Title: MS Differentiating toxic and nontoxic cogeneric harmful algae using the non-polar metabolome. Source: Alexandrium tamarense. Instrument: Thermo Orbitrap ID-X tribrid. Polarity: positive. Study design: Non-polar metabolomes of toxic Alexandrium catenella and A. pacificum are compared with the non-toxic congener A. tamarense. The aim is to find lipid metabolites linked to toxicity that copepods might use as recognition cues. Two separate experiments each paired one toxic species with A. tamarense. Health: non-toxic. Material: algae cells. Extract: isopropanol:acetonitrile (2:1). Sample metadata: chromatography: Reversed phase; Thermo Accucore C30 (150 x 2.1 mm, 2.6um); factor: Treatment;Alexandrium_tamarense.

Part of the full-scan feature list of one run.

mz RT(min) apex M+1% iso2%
1150.885 6.76 6.8e5 68 -
977.821 6.76 6.2e5 - -
1100.746 6.76 4.8e5 - -
870.661 6.77 1.8e6 66 -
1748.291 6.77 8.7e5 - -
938.723 6.77 8.2e5 59 -
924.708 6.77 4.7e5 - -
804.672 6.78 1.2e6 53 -
1828.375 6.78 6.6e5 61 -
1332.913 6.78 6.0e5 104 -
1120.802 6.78 5.7e5 110 -
1803.261 6.78 4.7e5 72 -
1099.742 6.78 4.0e5 - -
874.750 6.78 4.0e5 - -
900.729 6.79 3.2e6 56 15
988.739 6.79 2.2e6 66 -
880.703 6.79 2.2e6 66 -
978.755 6.79 2.0e6 73 -
714.603 6.79 2.0e6 64 -
1797.304 6.79 1.5e6 122 72
992.770 6.79 1.2e6 58 -
974.744 6.79 8.7e5 - -
913.632 6.79 8.0e5 - -
974.723 6.79 7.6e5 89 -
950.781 6.79 6.6e5 82 -
844.645 6.79 5.9e5 61 -
776.640 6.79 5.8e5 - -
880.724 6.79 5.1e5 - -
1517.421 6.79 4.7e5 - -
905.685 6.79 4.3e5 - -
977.800 6.79 4.2e5 - -
946.692 6.79 4.1e5 - -
861.659 6.79 4.1e5 - -
970.807 6.79 4.1e5 - -
828.671 6.79 4.0e5 - -
964.799 6.79 4.0e5 74 -
944.755 6.80 3.2e6 60 19
918.740 6.80 2.8e6 68 -
959.687 6.80 2.6e6 76 24
1847.319 6.80 2.6e6 124 77
1192.933 6.80 2.1e6 91 49
988.818 6.80 1.6e6 74 29
1853.278 6.80 6.4e5 103 -
973.703 6.80 6.0e5 - -
740.640 6.80 5.4e5 - -
954.775 6.80 5.3e5 66 -
915.748 6.81 2.4e6 35 -
508.545 6.81 2.1e6 39 -
856.703 6.81 1.7e6 54 -
859.664 6.81 1.7e6 - -
1014.833 6.81 1.5e6 67 -
1028.849 6.81 1.2e6 71 -
173.449 6.81 1.0e6 - -
647.459 6.81 8.6e5 53 -
1061.834 6.81 8.2e5 53 42
897.680 6.81 7.7e5 - -
764.575 6.81 6.7e5 67 -
1020.823 6.81 5.9e5 83 -
1000.797 6.81 5.3e5 89 -
926.782 6.81 5.3e5 46 -
595.650 6.81 5.2e5 - -
953.605 6.81 5.0e5 94 -
1823.320 6.81 4.0e5 - -
930.719 6.82 2.9e6 - -
1149.758 6.82 2.6e6 70 38
917.579 6.82 1.1e6 66 -
958.749 6.82 1.1e6 - -
750.559 6.82 1.0e6 - -
1232.964 6.82 7.9e5 74 -
925.733 6.82 7.8e5 - -
848.698 6.82 7.3e5 - -
976.760 6.82 6.6e5 79 -
847.646 6.82 5.7e5 53 -
1008.765 6.82 5.0e5 79 -
910.749 6.82 4.1e5 - -
1170.818 6.83 2.7e6 95 33
1064.849 6.83 1.9e6 76 27
975.748 6.83 5.8e5 - -
1535.174 6.83 5.5e5 - -
1228.896 6.83 4.8e5 - -
954.812 6.83 4.7e5 80 -
361.222 6.83 4.2e5 - -
911.752 6.83 3.9e5 - -
884.734 6.84 3.6e6 67 19
994.771 6.84 3.1e6 72 19
1078.865 6.84 1.2e6 74 31
1006.807 6.84 9.1e5 91 -
955.700 6.84 8.3e5 59 -
1049.726 6.84 4.1e5 - -
1034.839 6.84 3.8e5 - -
808.703 6.84 3.7e5 - -
619.527 6.85 2.3e6 40 -
1216.065 6.85 2.0e6 87 37
908.734 6.85 1.3e6 - -
579.535 6.85 1.0e6 41 -
1211.110 6.85 8.4e5 95 -
959.753 6.85 8.3e5 - -
891.527 6.85 6.6e5 83 -
764.640 6.85 5.6e5 61 92
751.562 6.85 4.3e5 - -
849.701 6.85 4.2e5 - -
624.677 6.85 3.0e6 46 -
1070.787 6.85 2.6e6 68 27
1007.289 6.85 2.0e6 86 65
638.692 6.85 2.0e6 48 -
1026.776 6.85 8.6e5 - -
1005.716 6.85 8.0e5 - -
1486.170 6.85 7.3e5 86 -
832.703 6.85 7.0e5 57 -
1008.309 6.85 5.5e5 77 -
962.781 6.85 4.9e5 87 -
1021.305 6.85 4.7e5 69 -
976.796 6.85 4.7e5 - -
1070.839 6.85 4.1e5 - -
1220.366 6.85 4.0e5 77 -
896.677 6.86 1.1e6 - -
940.739 6.86 7.8e5 71 -
1176.901 6.86 4.7e5 78 -
905.606 6.86 4.2e5 - -
1454.230 6.86 4.0e5 - -
1122.785 6.87 3.0e6 67 27
1147.821 6.87 1.6e6 - -
371.316 6.87 1.6e6 - -
1801.334 6.87 1.3e6 96 64
1196.834 6.87 1.2e6 90 35
909.738 6.87 9.0e5 59 -
846.661 6.87 8.8e5 - -
873.680 6.87 8.0e5 - -
814.620 6.87 7.9e5 - -
173.448 6.87 7.2e5 - -
800.604 6.87 5.3e5 - -
564.591 6.87 4.8e5 - -
1806.289 6.87 4.1e5 - -
1536.183 6.87 4.0e5 110 -
1592.440 6.87 3.7e5 - -
931.722 6.88 1.6e6 - -
990.755 6.88 1.3e6 75 -
1851.350 6.88 1.1e6 150 -
1006.719 6.88 5.5e5 - -
1027.779 6.88 5.5e5 71 -
920.792 6.88 5.2e5 - -
955.621 6.88 5.2e5 - -
956.624 6.88 5.0e5 - -
563.587 6.88 5.0e5 - -
820.646 6.89 2.5e6 57 19
1308.913 6.89 1.8e6 75 39
946.692 6.89 1.3e6 52 -
859.722 6.89 9.5e5 - -
876.729 6.89 8.0e5 80 -
855.669 6.89 7.7e5 40 -
976.739 6.89 5.2e5 85 -
890.714 6.89 4.5e5 - -
680.480 6.89 4.1e5 - -
1321.016 6.89 3.9e5 - -
882.719 6.90 2.4e6 56 -
1096.802 6.90 1.8e6 77 24
830.688 6.90 1.4e6 68 -
1749.303 6.90 1.3e6 117 76
1022.754 6.90 1.3e6 50 24
1754.258 6.90 1.2e6 88 45
1647.257 6.90 1.1e6 92 75
952.796 6.90 9.8e5 72 -
942.754 6.90 8.7e5 54 -
1363.064 6.90 7.3e5 84 -
901.769 6.90 6.5e5 - -
879.748 6.90 6.2e5 - -
847.664 6.90 5.3e5 - -
874.691 6.90 5.1e5 - -
1700.291 6.90 4.9e5 - -
967.816 6.90 4.9e5 - -
900.765 6.90 4.5e5 - -
570.546 6.90 4.0e5 - -
663.454 6.90 4.0e5 - -
1178.865 6.90 3.9e5 - -
826.714 6.90 3.8e5 - -
988.796 6.90 3.7e5 - -
1062.797 6.90 3.7e5 - -
928.740 6.91 1.3e6 69 -
808.645 6.91 1.1e6 34 -
952.760 6.91 9.5e5 - -
989.721 6.91 8.4e5 66 -
863.616 6.91 7.5e5 66 -
960.765 6.91 7.5e5 85 -
1653.215 6.91 5.3e5 - -
1002.812 6.92 1.6e6 72 -
1016.828 6.92 9.0e5 64 -
1166.865 6.92 6.1e5 - -
954.718 6.92 6.0e5 57 -
1414.083 6.92 5.2e5 - -
891.690 6.92 4.9e5 - -
853.575 6.92 4.1e5 - -
937.689 6.93 8.4e5 89 -
553.440 6.94 6.6e5 58 -
920.312 6.94 3.8e5 - -
834.718 6.95 3.1e6 62 -
1178.917 6.95 1.7e6 83 34
1192.881 6.95 1.5e6 53 26
744.593 6.95 1.3e6 44 -
915.648 6.95 1.1e6 62 -
860.734 6.95 1.1e6 57 -
839.674 6.95 1.1e6 65 -
862.750 6.95 8.1e5 34 -
994.786 6.95 7.8e5 64 -
1010.781 6.95 7.2e5 64 -
904.797 6.95 4.5e5 - -
837.658 6.95 4.4e5 - -
887.753 6.95 4.2e5 - -
889.632 6.96 3.3e6 70 -
968.770 6.96 2.6e6 - -
898.692 6.96 1.8e6 - -
780.629 6.96 1.4e6 55 -
872.677 6.96 1.3e6 49 -
915.727 6.96 9.9e5 - -
980.770 6.96 9.6e5 77 25
927.748 6.96 8.8e5 35 -
1075.850 6.96 6.1e5 68 -
905.684 6.96 5.2e5 53 -
1016.849 6.96 4.9e5 67 -
1293.386 6.96 4.5e5 88 81
806.687 6.96 4.4e5 73 -
900.729 6.96 2.3e6 54 -
965.663 6.96 2.2e6 71 -
982.750 6.96 2.2e6 60 -
899.695 6.96 1.9e6 41 -
1030.786 6.96 1.7e6 77 -
1044.802 6.96 1.3e6 78 -
972.707 6.96 9.5e5 80 -
989.742 6.96 8.2e5 - -
1052.828 6.96 7.9e5 80 -
1066.843 6.96 4.6e5 79 -
552.433 6.96 4.2e5 - -
990.833 6.97 2.1e6 72 21
1004.849 6.97 1.3e6 59 18
946.771 6.97 7.5e5 46 -
1095.324 6.97 6.3e5 102 74
886.749 6.97 5.9e5 - -
923.774 6.97 5.8e5 - -
1753.334 6.97 4.9e5 105 78
1783.294 6.97 4.3e5 - -
1108.324 6.97 4.1e5 - -
1008.765 6.97 3.9e5 67 -
1081.308 6.98 3.5e6 77 70
978.833 6.98 2.9e6 69 25
948.708 6.98 2.4e6 83 -
964.739 6.98 2.2e6 - -
1313.047 6.98 1.0e6 54 37
890.724 6.98 9.9e5 61 -
953.763 6.98 7.0e5 - -
855.590 6.98 5.6e5 81 -
1218.948 6.98 5.5e5 113 41
959.753 6.98 5.1e5 - -
948.786 6.98 4.6e5 - -
822.661 6.99 2.2e6 48 12
1651.287 6.99 1.0e6 108 -
876.708 6.99 7.2e5 60 -
1656.243 6.99 6.7e5 99 57
1082.328 6.99 5.7e5 82 -
917.579 6.99 5.5e5 85 -
747.608 6.99 5.0e5 - -
907.604 6.99 3.9e5 - -
930.754 7.00 9.1e5 - -
866.635 7.00 6.6e5 - -
1573.967 7.01 2.0e6 106 61
885.738 7.01 1.6e6 - -
889.689 7.01 6.4e5 - -
740.619 7.01 6.1e5 46 -
695.561 7.01 6.1e5 59 -
892.703 7.01 5.9e5 64 -
852.729 7.01 5.5e5 59 -
929.616 7.01 5.4e5 40 -
1090.868 7.01 5.4e5 - -
1089.865 7.01 4.5e5 - -
796.682 7.02 3.1e6 59 14
832.703 7.02 2.7e6 59 -
712.588 7.02 2.1e6 47 20
952.760 7.02 1.1e6 - -
992.791 7.02 9.4e5 53 -
942.755 7.02 9.3e5 84 -
916.797 7.02 7.0e5 73 -
915.705 7.02 6.1e5 78 -
863.616 7.02 5.6e5 34 -
1085.847 7.02 5.3e5 - -
910.750 7.03 2.3e6 69 20
965.742 7.03 1.9e6 - -
902.781 7.03 1.4e6 61 -
928.739 7.03 1.1e6 59 -
846.661 7.03 9.2e5 59 -
955.779 7.03 7.1e5 - -
954.812 7.03 6.7e5 - -
1077.758 7.03 6.5e5 65 -
924.708 7.04 3.4e6 67 23
941.663 7.04 3.1e6 67 22
1020.802 7.04 3.0e6 83 29
891.647 7.04 2.9e6 60 26
882.719 7.04 1.4e6 - -
917.663 7.04 9.5e5 71 -
860.734 7.04 6.2e5 - -
904.760 7.04 6.0e5 - -
734.630 7.04 4.8e5 50 -
808.703 7.04 4.3e5 52 -
928.797 7.04 4.0e5 82 -
970.786 7.05 3.6e6 59 28
1056.802 7.05 3.5e6 68 9
934.750 7.05 2.5e6 - -
1158.818 7.05 2.1e6 79 37
982.786 7.05 1.9e6 64 19
1070.820 7.05 1.6e6 94 -
898.692 7.05 1.6e6 - -
952.797 7.05 9.7e5 57 -
996.802 7.05 9.6e5 93 32
918.718 7.05 8.0e5 72 -
938.781 7.05 5.9e5 88 -
1032.801 7.06 2.4e6 79 31
1014.755 7.06 2.0e6 62 31
697.718 7.06 1.7e6 51 -
1046.817 7.06 1.6e6 80 32
990.755 7.06 1.5e6 93 -
954.776 7.06 8.7e5 - -
711.734 7.06 8.4e5 65 -
836.734 7.06 6.1e5 75 -
1005.831 7.06 5.0e5 - -
1103.773 7.06 4.8e5 48 -
966.812 7.06 4.8e5 64 -
890.690 7.06 4.2e5 - -
978.812 7.06 4.0e5 83 -
884.734 7.07 3.2e6 - -
991.679 7.07 2.2e6 78 -
1606.153 7.07 2.1e6 118 75
967.679 7.07 1.9e6 75 28
784.645 7.07 8.8e5 63 -
882.698 7.07 7.5e5 - -
901.548 7.07 5.6e5 62 -
1349.048 7.07 5.5e5 100 40
994.330 7.07 3.9e5 - -
907.758 7.07 2.9e6 - -
864.708 7.07 2.2e6 75 23
921.774 7.07 2.0e6 29 -
810.719 7.07 5.9e5 - -
1229.820 7.07 4.8e5 111 -
955.816 7.07 4.6e5 - -
1004.828 7.07 4.6e5 - -
1250.881 7.07 3.9e5 115 -
1082.836 7.08 3.5e6 65 26
841.632 7.08 3.3e6 54 21
804.672 7.08 2.7e6 43 17
810.661 7.08 1.1e6 74 -
810.697 7.08 5.1e5 50 -
623.681 7.08 4.8e5 61 -
716.619 7.08 4.8e5 - -
888.765 7.08 4.6e5 - -
537.580 7.08 4.4e5 - -
1057.824 7.08 4.2e5 - -
824.713 7.08 4.0e5 - -
1232.886 7.08 3.7e5 - -
1506.122 7.09 3.7e6 94 48
936.765 7.09 1.2e6 - -
986.776 7.09 4.0e5 - -
815.675 7.09 3.8e5 68 -
893.663 7.10 2.9e6 61 20
1169.342 7.10 5.4e5 92 80
916.739 7.11 2.0e6 67 -
990.797 7.11 1.5e6 61 16
536.577 7.11 9.9e5 - -
760.645 7.11 7.8e5 55 -
972.801 7.12 3.5e6 60 22
1155.327 7.12 2.5e6 83 68
886.750 7.12 1.5e6 - -
859.722 7.12 9.0e5 - -
966.738 7.12 8.5e5 - -
901.711 7.12 8.2e5 - -
883.700 7.12 8.0e5 87 -
994.786 7.12 8.0e5 73 -
565.603 7.12 7.2e5 44 -
1082.817 7.12 6.9e5 81 -
1096.833 7.12 6.5e5 60 -
1859.411 7.12 6.3e5 144 84
1157.348 7.12 5.7e5 68 47
959.653 7.12 5.3e5 79 -
891.704 7.12 5.1e5 49 -
372.319 7.12 4.9e5 - -
1041.774 7.12 4.9e5 - -
1017.694 7.12 4.9e5 73 -
1569.252 7.12 4.7e5 - -
1040.770 7.12 4.7e5 - -
607.566 7.12 4.3e5 - -
993.694 7.13 3.0e6 67 26
950.723 7.13 3.0e6 59 20
878.745 7.13 2.8e6 60 21
642.603 7.13 2.3e6 44 -
1016.770 7.13 1.9e6 - -
1341.079 7.13 1.9e6 97 45
864.708 7.13 1.4e6 - -
854.745 7.13 7.7e5 54 -
904.760 7.13 7.4e5 58 -
647.559 7.13 6.6e5 45 -
1000.739 7.13 6.4e5 72 -
1758.368 7.13 6.0e5 - -
652.708 7.13 5.4e5 68 -
948.823 7.13 4.8e5 82 -
1809.391 7.13 4.1e5 114 -
